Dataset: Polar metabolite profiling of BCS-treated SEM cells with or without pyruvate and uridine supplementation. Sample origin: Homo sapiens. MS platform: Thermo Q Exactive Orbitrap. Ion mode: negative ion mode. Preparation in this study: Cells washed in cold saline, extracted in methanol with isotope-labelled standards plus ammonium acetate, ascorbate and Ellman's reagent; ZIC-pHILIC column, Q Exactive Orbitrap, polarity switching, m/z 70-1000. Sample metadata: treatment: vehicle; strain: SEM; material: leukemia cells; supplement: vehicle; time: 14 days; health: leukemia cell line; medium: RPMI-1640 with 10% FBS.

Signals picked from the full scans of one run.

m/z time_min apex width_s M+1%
310.998 8.34 1.5e5 6 -
375.998 8.34 1.2e5 12 -
291.008 8.34 1.1e5 9 -
275.040 8.34 1.0e5 14 -
244.985 8.34 9.3e4 4 -
364.059 8.34 7.8e4 15 -
242.007 8.34 7.6e4 6 -
291.083 8.34 7.2e4 9 -
303.001 8.34 6.7e4 7 -
466.012 8.34 6.0e4 6 -
277.943 8.34 5.9e4 7 -
425.002 8.34 5.8e4 6 -
513.024 8.36 1.4e5 10 -
144.006 8.37 1.2e6 13 -
92.928 8.37 4.1e5 13 -
179.056 8.37 3.0e5 10 -
178.975 8.37 2.3e5 6 -
246.057 8.37 2.2e5 12 -
152.996 8.37 1.9e5 12 -
86.001 8.37 1.6e5 6 -
344.980 8.37 1.1e5 4 -
357.031 8.37 1.1e5 6 -
403.061 8.37 1.0e5 17 -
235.046 8.37 7.3e4 4 -
322.979 8.37 6.5e4 3 -
105.019 8.39 1.2e6 52 -
196.986 8.39 7.9e5 9 -
160.025 8.39 5.6e5 14 -
371.047 8.39 4.2e5 7 16
198.983 8.39 3.8e5 7 -
154.014 8.39 2.8e5 62 -
158.993 8.39 2.6e5 15 -
382.063 8.39 2.0e5 7 -
72.993 8.39 1.7e5 15 -
247.994 8.39 1.6e5 9 -
214.012 8.39 1.6e5 9 -
183.006 8.39 1.6e5 22 -
100.040 8.39 1.6e5 14 -
305.015 8.39 1.3e5 11 -
131.023 8.39 1.1e5 6 -
223.996 8.39 1.0e5 7 -
283.958 8.39 8.9e4 3 -
299.021 8.39 7.4e4 6 -
315.016 8.39 6.9e4 4 -
441.015 8.39 6.1e4 8 -
353.036 8.39 5.8e4 4 -
319.031 8.41 3.6e5 10 6
222.991 8.41 1.7e5 9 -
88.004 8.42 1.1e6 18 -
379.032 8.42 8.9e5 8 12
345.027 8.42 8.6e5 8 13
390.048 8.42 5.2e5 12 -
378.036 8.42 2.5e5 6 -
344.030 8.42 2.4e5 6 -
361.022 8.42 2.1e5 8 -
389.052 8.42 1.8e5 9 -
333.027 8.42 1.4e5 6 -
172.025 8.42 1.1e5 15 -
385.051 8.42 1.0e5 6 -
423.005 8.42 8.1e4 6 -
247.046 8.42 8.0e4 23 -
320.062 8.42 7.6e4 15 -
421.043 8.42 7.5e4 6 -
360.025 8.42 7.3e4 4 -
230.986 8.42 7.3e4 6 -
374.054 8.44 2.0e5 11 -
409.043 8.44 1.2e6 14 15
380.064 8.44 3.0e5 3 -
367.052 8.44 1.6e5 3 -
258.985 8.44 1.0e5 6 -
366.069 8.44 7.8e4 9 -
349.058 8.44 7.5e4 5 -
288.970 8.44 7.2e4 14 -
558.030 8.44 6.1e4 6 -
358.016 8.44 5.9e4 11 -
314.025 8.44 5.9e4 8 -
505.063 8.44 5.8e4 5 -
338.016 8.44 5.7e4 5 -
405.048 8.46 9.4e4 12 -
404.044 8.46 8.0e4 9 -
215.032 8.47 1.8e5 17 -
199.805 8.47 1.7e5 9 -
138.986 8.47 1.4e5 30 -
394.043 8.47 7.6e4 11 -
365.009 8.47 7.4e4 9 -
86.025 8.47 7.3e4 33 -
373.022 8.47 6.8e4 12 -
358.039 8.47 6.0e4 9 -
487.020 8.47 5.8e4 5 -
408.046 8.49 2.8e5 14 -
406.044 8.49 2.6e5 17 -
578.948 8.49 2.4e5 12 24
397.043 8.49 1.9e5 10 -
226.018 8.49 1.7e5 33 -
116.983 8.49 1.4e5 15 -
166.014 8.49 1.2e5 30 -
372.971 8.49 1.1e5 11 -
148.994 8.49 9.5e4 27 -
142.015 8.49 8.7e4 17 -
135.971 8.49 8.7e4 29 -
